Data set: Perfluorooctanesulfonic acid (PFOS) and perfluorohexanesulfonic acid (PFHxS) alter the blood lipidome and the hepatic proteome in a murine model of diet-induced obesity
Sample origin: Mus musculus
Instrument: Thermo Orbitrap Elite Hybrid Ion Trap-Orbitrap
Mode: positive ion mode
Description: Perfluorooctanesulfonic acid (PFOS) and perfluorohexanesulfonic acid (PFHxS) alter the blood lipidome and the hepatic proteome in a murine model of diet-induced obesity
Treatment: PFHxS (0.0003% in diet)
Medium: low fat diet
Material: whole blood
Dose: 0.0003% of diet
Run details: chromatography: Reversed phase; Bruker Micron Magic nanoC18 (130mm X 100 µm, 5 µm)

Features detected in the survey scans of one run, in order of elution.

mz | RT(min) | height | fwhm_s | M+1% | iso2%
575.843 | 24.78 | 8.4e3 | 17 | 57 | -
578.321 | 24.78 | 6.4e3 | 17 | 48 | -
586.834 | 24.78 | 3.6e3 | 18 | 58 | -
584.357 | 24.78 | 2.4e3 | 17 | 64 | -
719.406 | 24.78 | 6.2e2 | 34 | - | -
586.303 | 24.81 | 2.0e3 | 22 | 60 | -
1001.574 | 24.81 | 8.7e2 | 44 | - | -
507.084 | 24.84 | 8.5e2 | 22 | - | -
760.219 | 24.84 | 6.5e2 | 21 | - | -
781.825 | 24.92 | 6.2e2 | 13 | - | -
607.308 | 24.94 | 1.2e3 | 31 | 61 | -
624.335 | 24.94 | 7.9e2 | 15 | 66 | -
433.083 | 24.94 | 6.6e2 | 49 | - | -
454.867 | 24.94 | 6.4e2 | 16 | - | -
615.822 | 24.97 | 1.4e3 | 39 | - | -
428.891 | 24.97 | 1.1e3 | 28 | - | -
626.813 | 24.97 | 9.1e2 | 16 | - | -
1045.600 | 24.97 | 7.1e2 | 42 | - | -
470.273 | 24.97 | 6.9e2 | 13 | - | -
562.380 | 24.97 | 6.3e2 | 20 | - | -
373.080 | 24.99 | 7.1e2 | 53 | - | -
580.124 | 25.03 | 6.2e2 | 32 | - | -
413.077 | 25.05 | 8.6e2 | 28 | - | -
652.145 | 25.05 | 7.7e2 | 33 | - | -
606.370 | 25.08 | 3.1e3 | 16 | 49 | -
600.334 | 25.10 | 6.9e3 | 18 | 56 | -
611.325 | 25.10 | 3.2e3 | 19 | 54 | -
608.317 | 25.10 | 2.0e3 | 15 | 70 | -
648.826 | 25.10 | 8.4e2 | 25 | - | -
608.847 | 25.14 | 4.5e3 | 18 | 49 | -
629.823 | 25.16 | 7.8e2 | 25 | - | -
646.348 | 25.19 | 1.1e3 | 37 | 58 | -
629.322 | 25.23 | 1.4e3 | 26 | - | -
649.327 | 25.23 | 7.1e2 | 27 | - | -
435.236 | 25.23 | 6.1e2 | 27 | - | -
637.835 | 25.26 | 9.8e2 | 59 | 101 | -
657.339 | 25.26 | 6.3e2 | 18 | - | -
692.143 | 25.28 | 7.0e2 | 12 | - | -
878.965 | 25.31 | 2.0e3 | 12 | 115 | -
890.457 | 25.31 | 7.6e2 | 7 | - | -
622.347 | 25.35 | 6.3e3 | 17 | 64 | -
630.860 | 25.35 | 4.0e3 | 21 | 48 | -
628.383 | 25.35 | 3.6e3 | 16 | 52 | -
633.338 | 25.35 | 2.2e3 | 26 | 93 | -
630.330 | 25.35 | 1.4e3 | 14 | 88 | -
640.313 | 25.35 | 6.1e2 | 38 | - | -
668.361 | 25.49 | 1.1e3 | 35 | 82 | -
660.350 | 25.54 | 7.5e2 | 41 | - | -
671.341 | 25.58 | 7.3e2 | 26 | - | -
662.325 | 25.58 | 7.2e2 | 32 | 69 | -
644.360 | 25.61 | 5.8e3 | 17 | 72 | -
652.874 | 25.61 | 4.2e3 | 20 | 74 | -
655.351 | 25.61 | 2.5e3 | 24 | - | -
652.343 | 25.61 | 1.7e3 | 18 | 44 | -
776.374 | 25.61 | 6.2e2 | 18 | - | -
650.396 | 25.65 | 2.8e3 | 21 | 75 | -
879.456 | 25.65 | 2.0e3 | 10 | 76 | -
651.335 | 25.65 | 1.5e3 | 12 | 58 | -
693.353 | 25.65 | 6.8e2 | 23 | - | -
655.853 | 25.71 | 1.7e3 | 14 | 49 | -
659.848 | 25.71 | 1.3e3 | 27 | - | -
670.839 | 25.71 | 1.2e3 | 20 | - | -
616.140 | 25.74 | 8.9e2 | 37 | - | -
589.312 | 25.74 | 8.9e2 | 26 | 65 | -
391.209 | 25.77 | 2.1e3 | 37 | - | -
678.368 | 25.77 | 7.3e2 | 21 | - | -
672.911 | 25.80 | 2.1e3 | 21 | - | -
677.365 | 25.80 | 1.9e3 | 25 | 72 | -
454.867 | 25.80 | 6.1e2 | 13 | - | -
681.861 | 25.82 | 1.5e3 | 46 | 48 | -
559.142 | 25.82 | 6.5e2 | 8 | - | -
674.887 | 25.86 | 3.6e3 | 17 | 67 | -
666.373 | 25.90 | 5.0e3 | 15 | 62 | -
672.409 | 25.90 | 2.9e3 | 15 | 21 | -
673.348 | 25.90 | 1.3e3 | 38 | 91 | -
540.160 | 25.90 | 7.6e2 | 18 | - | -
624.236 | 25.90 | 7.0e2 | 40 | - | -
394.301 | 25.92 | 7.4e2 | 81 | - | -
690.374 | 25.97 | 1.1e3 | 36 | 48 | -
491.053 | 25.97 | 9.3e2 | 46 | - | -
600.869 | 25.97 | 6.5e2 | 34 | - | -
692.852 | 26.00 | 9.0e2 | 45 | - | -
596.132 | 26.00 | 6.6e2 | 30 | - | -
409.175 | 26.00 | 6.6e2 | 38 | - | -
425.215 | 26.00 | 6.3e2 | 68 | - | -
714.865 | 26.02 | 7.2e2 | 30 | 76 | -
704.376 | 26.04 | 6.5e2 | 40 | - | -
550.217 | 26.04 | 6.1e2 | 98 | - | -
475.003 | 26.04 | 6.1e2 | 15 | - | -
712.889 | 26.07 | 6.2e2 | 18 | - | -
685.909 | 26.09 | 7.3e3 | 15 | 64 | -
688.386 | 26.09 | 3.4e3 | 12 | 66 | -
696.900 | 26.09 | 2.4e3 | 15 | 68 | -
392.288 | 26.09 | 7.5e2 | 19 | - | -
694.422 | 26.13 | 1.9e3 | 18 | 79 | -
391.284 | 26.13 | 1.3e3 | 117 | - | -
699.378 | 26.13 | 9.7e2 | 24 | 96 | -
371.316 | 26.13 | 9.3e2 | 32 | - | -
452.870 | 26.13 | 7.8e2 | 15 | - | -
407.204 | 26.13 | 6.2e2 | 46 | - | -
608.847 | 26.13 | 6.2e2 | 16 | - | -
703.874 | 26.16 | 1.2e3 | 24 | - | -
712.388 | 26.16 | 7.5e2 | 12 | - | -
695.361 | 26.18 | 1.1e3 | 33 | 90 | -
645.849 | 26.24 | 6.8e2 | 179 | - | -
430.914 | 26.24 | 6.1e2 | 31 | - | -
699.409 | 26.32 | 5.8e3 | 12 | 60 | -
707.922 | 26.32 | 3.2e3 | 17 | 73 | -
717.374 | 26.32 | 8.2e2 | 46 | - | -
710.400 | 26.34 | 2.0e3 | 15 | 63 | -
718.913 | 26.34 | 1.3e3 | 15 | 64 | -
716.435 | 26.34 | 1.2e3 | 15 | 66 | -
739.387 | 26.34 | 6.6e2 | 21 | - | -
560.871 | 26.34 | 6.4e2 | 37 | - | -
734.401 | 26.34 | 6.1e2 | 21 | - | -
832.241 | 26.34 | 6.1e2 | 16 | - | -
620.843 | 26.37 | 1.2e3 | 9 | - | -
726.389 | 26.37 | 6.5e2 | 20 | - | -
465.143 | 26.40 | 7.4e2 | 16 | - | -
787.841 | 26.40 | 6.1e2 | 57 | - | -
523.114 | 26.46 | 7.0e2 | 42 | - | -
430.888 | 26.49 | 4.3e3 | 7 | - | -
432.885 | 26.49 | 3.0e3 | 7 | - | -
428.891 | 26.49 | 2.2e3 | 7 | - | -
434.882 | 26.49 | 1.4e3 | 8 | - | -
452.870 | 26.49 | 8.7e2 | 5 | - | -
454.867 | 26.49 | 8.7e2 | 10 | - | -
725.888 | 26.49 | 7.7e2 | 38 | - | -
721.422 | 26.54 | 3.3e3 | 15 | 57 | -
729.935 | 26.56 | 1.8e3 | 16 | 89 | -
732.413 | 26.56 | 9.1e2 | 10 | 48 | -
738.448 | 26.61 | 1.0e3 | 20 | - | -
540.160 | 26.61 | 6.2e2 | 15 | - | -
639.334 | 26.63 | 8.1e2 | 15 | - | -
394.301 | 26.69 | 8.7e2 | 8 | - | -
428.891 | 26.72 | 1.7e3 | 14 | - | -
452.870 | 26.72 | 7.0e2 | 20 | - | -
430.888 | 26.74 | 2.7e3 | 12 | - | -
432.885 | 26.74 | 2.4e3 | 12 | - | -
743.435 | 26.74 | 1.5e3 | 17 | 82 | -
607.210 | 26.74 | 6.7e2 | 52 | - | -
751.948 | 26.77 | 8.4e2 | 15 | 102 | -
650.396 | 26.82 | 6.9e2 | 12 | - | -
393.083 | 26.89 | 8.8e2 | 36 | - | -
434.882 | 26.91 | 1.0e3 | 29 | - | -
642.384 | 26.91 | 6.5e2 | 18 | - | -
493.277 | 26.96 | 6.8e2 | 5 | - | -
683.360 | 26.96 | 6.2e2 | 10 | - | -
1013.517 | 27.00 | 9.8e2 | 27 | - | -
419.240 | 27.00 | 8.3e2 | 43 | - | -
765.448 | 27.00 | 6.2e2 | 23 | 121 | -
721.422 | 27.02 | 6.1e2 | 11 | - | -
371.316 | 27.05 | 9.7e2 | 14 | - | -
674.887 | 27.10 | 7.3e2 | 19 | - | -
677.897 | 27.12 | 6.2e2 | 24 | - | -
1014.018 | 27.14 | 1.2e3 | 24 | - | -
351.178 | 27.14 | 6.4e2 | 27 | - | -
617.137 | 27.18 | 6.8e2 | 19 | - | -
675.153 | 27.21 | 8.0e2 | 12 | - | -
584.152 | 27.27 | 6.5e2 | 15 | - | -
473.199 | 27.37 | 1.5e3 | 10 | - | -
452.870 | 27.49 | 6.5e2 | 18 | - | -
523.278 | 27.62 | 9.1e2 | 14 | - | -
432.885 | 27.67 | 2.7e3 | 7 | - | -
432.091 | 27.83 | 1.8e3 | 27 | - | -
506.087 | 27.83 | 8.9e2 | 45 | - | -
367.269 | 27.83 | 8.5e2 | 24 | - | -
389.251 | 27.88 | 4.0e3 | 29 | 22 | -
617.137 | 27.88 | 7.2e2 | 62 | - | -
393.298 | 27.90 | 2.9e3 | 24 | - | -
351.178 | 27.96 | 1.1e3 | 44 | - | -
395.240 | 28.02 | 8.3e2 | 72 | - | -
551.340 | 28.05 | 7.2e2 | 22 | - | -
832.241 | 28.05 | 6.3e2 | 37 | - | -
389.112 | 28.05 | 6.1e2 | 50 | - | -
447.123 | 28.07 | 1.7e3 | 341 | - | -
379.209 | 28.07 | 8.4e2 | 36 | - | -
435.235 | 28.07 | 6.2e2 | 16 | - | -
391.284 | 28.15 | 1.2e3 | 15 | - | -
389.193 | 28.15 | 7.0e2 | 18 | - | -
687.201 | 28.17 | 8.5e2 | 125 | - | -
375.214 | 28.17 | 7.6e2 | 27 | - | -
412.093 | 28.19 | 1.6e3 | 42 | - | -
523.133 | 28.19 | 9.5e2 | 146 | - | -
594.157 | 28.22 | 3.8e3 | 821 | - | -
415.052 | 28.22 | 8.5e2 | 71 | - | -
430.888 | 28.26 | 4.2e3 | 12 | - | -
432.885 | 28.26 | 3.7e3 | 12 | - | -
428.891 | 28.26 | 1.6e3 | 14 | - | -
434.882 | 28.26 | 1.6e3 | 17 | - | -
452.870 | 28.26 | 1.3e3 | 11 | - | -
543.118 | 28.26 | 1.3e3 | 119 | 42 | -
487.092 | 28.26 | 1.3e3 | 42 | 39 | -
584.283 | 28.26 | 1.1e3 | 18 | - | -
357.049 | 28.26 | 1.0e3 | 51 | - | -
454.867 | 28.26 | 1.0e3 | 6 | - | -
596.132 | 28.26 | 9.3e2 | 14 | - | -
441.297 | 28.26 | 9.1e2 | 28 | 43 | -
407.204 | 28.26 | 8.3e2 | 21 | - | -
418.033 | 28.26 | 6.7e2 | 17 | - | -
